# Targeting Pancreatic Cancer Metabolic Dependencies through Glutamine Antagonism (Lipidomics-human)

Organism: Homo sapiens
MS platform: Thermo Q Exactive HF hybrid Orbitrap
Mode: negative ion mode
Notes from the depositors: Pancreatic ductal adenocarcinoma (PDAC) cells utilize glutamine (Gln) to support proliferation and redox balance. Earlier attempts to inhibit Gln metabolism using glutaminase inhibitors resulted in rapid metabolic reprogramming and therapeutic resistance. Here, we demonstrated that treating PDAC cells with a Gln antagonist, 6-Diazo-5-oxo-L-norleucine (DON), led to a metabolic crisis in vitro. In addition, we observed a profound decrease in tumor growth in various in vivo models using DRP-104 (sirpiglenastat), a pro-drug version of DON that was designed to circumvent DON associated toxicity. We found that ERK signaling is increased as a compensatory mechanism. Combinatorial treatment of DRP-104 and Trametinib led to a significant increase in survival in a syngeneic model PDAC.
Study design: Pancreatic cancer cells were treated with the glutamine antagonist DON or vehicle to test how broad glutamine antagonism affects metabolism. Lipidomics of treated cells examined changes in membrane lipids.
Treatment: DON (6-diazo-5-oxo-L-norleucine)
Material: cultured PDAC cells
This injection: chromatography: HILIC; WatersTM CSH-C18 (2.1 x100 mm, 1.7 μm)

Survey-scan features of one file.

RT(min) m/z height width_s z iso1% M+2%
24.80 258.908 7.8e4 24 - - -
24.80 185.975 7.3e4 20 - - -
24.80 121.435 7.0e4 9 - - -
24.80 77.725 6.5e4 11 - - -
24.80 150.961 5.3e4 17 - - -
24.80 77.735 5.3e4 8 - - -
24.80 228.112 5.2e4 19 - - -
24.80 77.748 4.8e4 14 - - -
24.80 332.900 4.7e4 27 - - -
24.80 82.972 4.5e4 13 - - -
24.80 470.836 4.5e4 18 - - -
24.80 121.456 4.5e4 10 - - -
24.80 77.756 4.4e4 18 - - -
24.80 121.491 4.1e4 19 - - -
24.80 121.478 3.3e4 10 - - -
24.80 123.290 2.9e4 23 - - -
24.80 86.958 2.9e4 22 - - -
24.80 121.448 2.9e4 14 - - -
24.80 169.097 2.4e4 27 - - -
24.80 346.913 2.4e4 21 - - -
24.80 609.034 2.3e4 6 - - -
24.82 190.943 9.9e4 13 - - -
24.82 484.848 9.6e4 18 - - -
24.82 930.685 9.5e4 14 - - -
24.82 295.404 9.5e4 18 - - -
24.82 77.725 8.7e4 6 - - -
24.82 362.890 8.7e4 16 - - -
24.82 200.956 6.6e4 24 - - -
24.82 378.885 6.0e4 16 - - -
24.82 77.714 5.8e4 23 - - -
24.82 347.767 5.3e4 15 - - -
24.82 389.876 5.0e4 7 - - -
24.82 225.968 4.7e4 18 - - -
24.82 312.393 4.2e4 12 - - -
24.82 134.972 4.1e4 20 - - -
24.82 732.090 3.2e4 11 - - -
24.82 633.293 3.2e4 8 - - -
24.82 454.351 3.0e4 11 - - -
24.82 232.924 3.0e4 14 - - -
24.82 365.374 2.8e4 18 - - -
24.82 77.782 2.7e4 24 - - -
24.82 79.998 2.6e4 23 - - -
24.82 250.920 2.4e4 13 - - -
24.82 292.908 2.3e4 36 - - -
24.82 468.855 2.1e4 18 - - -
24.84 718.758 1.4e5 20 - - -
24.84 442.863 1.3e5 14 - - -
24.84 485.923 1.3e5 20 - - -
24.84 400.727 1.2e5 8 - - -
24.84 526.827 9.6e4 11 - - -
24.84 296.918 9.1e4 19 - - -
24.84 121.436 7.8e4 13 - - -
24.84 77.748 6.0e4 7 - - -
24.84 503.822 5.6e4 35 - - -
24.84 335.397 5.4e4 16 - - -
24.84 420.864 5.1e4 12 - - -
24.84 121.500 5.0e4 15 - - -
24.84 114.935 5.0e4 29 - - -
24.84 121.415 4.9e4 9 - - -
24.84 486.102 4.8e4 22 - - -
24.84 350.869 4.5e4 23 - - -
24.84 77.762 4.0e4 24 - - -
24.84 77.794 3.1e4 23 - - -
24.84 666.278 3.0e4 11 - - -
24.84 207.003 2.9e4 27 - - -
24.84 77.742 2.9e4 19 - - -
24.84 264.898 2.9e4 25 - - -
24.84 124.000 2.9e4 23 - - -
24.84 77.968 2.8e4 17 - - -
24.84 77.733 2.7e4 28 - - -
24.84 216.020 2.6e4 24 - - -
24.84 540.806 2.6e4 14 - - -
24.84 93.469 2.6e4 24 - - -
24.84 134.972 2.5e4 28 - - -
24.84 240.949 2.5e4 35 - - -
24.84 629.781 2.2e4 14 - - -
24.87 632.792 1.3e5 23 - - -
24.87 121.483 1.2e5 13 - - -
24.87 77.726 1.2e5 8 - - -
24.87 77.771 1.1e5 13 - - -
24.87 579.808 1.1e5 14 - - -
24.87 121.527 9.8e4 16 - - -
24.87 354.891 9.1e4 13 - - -
24.87 246.941 7.8e4 19 - - -
24.87 162.467 7.1e4 14 - - -
24.87 738.754 7.1e4 13 - - -
24.87 163.454 6.7e4 19 - - -
24.87 387.878 6.4e4 15 - - -
24.87 77.715 5.5e4 15 - - -
24.87 315.401 5.4e4 11 - - -
24.87 121.493 4.8e4 17 - - -
24.87 84.989 4.5e4 20 - - -
24.87 368.008 4.3e4 14 - - -
24.87 157.122 4.2e4 39 - - -
24.87 77.765 4.2e4 14 - - -
24.87 154.946 4.1e4 21 - - -
24.87 158.934 3.8e4 22 - - -
24.87 93.467 3.6e4 11 - - -
24.87 474.834 3.5e4 24 - - -
24.87 77.776 3.2e4 16 - - -
24.87 126.904 3.0e4 24 - - -
24.87 77.739 3.0e4 24 - - -
24.87 586.815 2.8e4 20 - - -
24.87 77.732 2.6e4 20 - - -
24.87 77.722 2.3e4 23 - - -
24.87 78.966 2.2e4 32 - - -
24.87 142.981 2.1e4 24 - - -
24.89 441.862 1.3e5 19 - - -
24.89 266.928 1.1e5 15 - - -
24.89 121.438 1.1e5 20 - - -
24.89 685.772 8.1e4 23 - - -
24.89 613.797 7.9e4 16 1 57 -
24.89 652.786 7.0e4 15 - - -
24.89 306.921 5.6e4 9 - - -
24.89 100.000 5.6e4 17 - - -
24.89 77.766 4.9e4 12 - - -
24.89 121.515 4.9e4 10 - - -
24.89 101.979 4.4e4 25 - - -
24.89 292.396 4.4e4 18 - - -
24.89 229.755 4.3e4 15 - - -
24.89 161.951 4.0e4 22 - - -
24.89 384.869 3.9e4 24 - - -
24.89 121.507 3.8e4 23 - - -
24.89 77.755 3.1e4 22 - - -
24.89 367.752 3.0e4 16 - - -
24.89 77.754 2.9e4 14 - - -
24.89 256.235 2.9e4 23 - - -
24.89 662.769 2.9e4 16 - - -
24.89 125.898 2.8e4 18 - - -
24.89 77.743 2.6e4 18 - - -
24.89 81.990 2.5e4 16 - - -
24.89 758.750 2.2e4 16 - - -
24.89 77.805 2.2e4 16 - - -
24.92 242.945 8.5e4 14 - - -
24.92 130.086 6.5e4 37 - - -
24.92 372.893 4.0e4 18 - - -
24.92 77.782 3.8e4 14 - - -
24.92 224.905 3.8e4 24 - - -
24.92 77.765 3.7e4 18 - - -
24.92 77.753 3.6e4 9 - - -
24.92 77.703 3.5e4 15 - - -
24.92 560.316 2.9e4 9 - - -
24.92 77.730 2.8e4 23 - - -
24.92 121.449 2.6e4 13 - - -
24.92 613.296 2.6e4 25 - - -
24.92 345.378 2.1e4 24 - - -
24.94 190.943 9.0e4 27 - - -
24.94 172.957 8.5e4 13 - - -
24.94 771.740 7.1e4 13 - - -
24.94 77.726 6.0e4 14 - - -
24.94 150.962 5.9e4 6 - - -
24.94 302.899 5.5e4 22 - - -
24.94 438.865 4.6e4 12 - - -
24.94 121.494 4.2e4 18 - - -
24.94 121.463 3.4e4 23 - - -
24.94 93.033 3.4e4 20 - - -
24.94 122.643 3.1e4 23 - - -
24.94 331.887 3.0e4 19 - - -
24.94 121.548 2.9e4 20 - - -
24.94 206.895 2.7e4 24 - - -
24.94 122.917 2.7e4 27 - - -
24.94 123.016 2.6e4 18 - - -
24.94 692.779 2.5e4 24 - - -
24.96 77.737 1.4e5 6 - - -
24.96 450.839 1.2e5 18 - - -
24.96 82.973 1.0e5 6 - - -
24.96 665.776 9.2e4 25 - - -
24.96 523.818 5.6e4 13 - - -
24.96 77.748 3.4e4 10 - - -
24.96 224.915 3.2e4 25 - - -
24.96 408.854 3.1e4 12 - - -
24.96 124.000 2.8e4 11 - - -
24.96 122.982 2.3e4 10 - - -
24.96 140.964 2.1e4 15 - - -
24.98 121.505 1.3e5 5 - - -
24.98 77.760 1.2e5 5 - - -
24.98 77.726 9.3e4 15 - - -
24.98 121.439 8.0e4 21 - - -
24.98 485.931 7.9e4 10 - - -
24.98 791.737 5.3e4 12 - - -
24.98 162.935 5.1e4 20 - - -
24.98 77.749 3.4e4 19 - - -
24.98 121.509 2.8e4 20 - - -
24.98 162.506 2.2e4 16 - - -
24.98 228.891 2.2e4 9 - - -
25.00 77.771 6.2e4 16 - - -
25.00 310.877 3.8e4 32 - - -
25.00 77.766 3.3e4 6 - - -
25.00 246.929 3.0e4 27 - - -
25.00 121.488 2.6e4 27 - - -
25.00 158.943 2.0e4 9 - - -
25.02 77.737 1.1e5 6 - - -
25.02 166.053 6.1e4 11 - - -
25.02 123.970 3.4e4 12 - - -
25.02 93.018 3.1e4 128 - - -
25.02 167.960 2.7e4 5 - - -
25.02 802.731 2.2e4 6 - - -
25.04 77.759 1.0e5 5 - - -
25.04 180.957 3.8e4 35 - - -
25.04 134.984 2.2e4 34 - - -
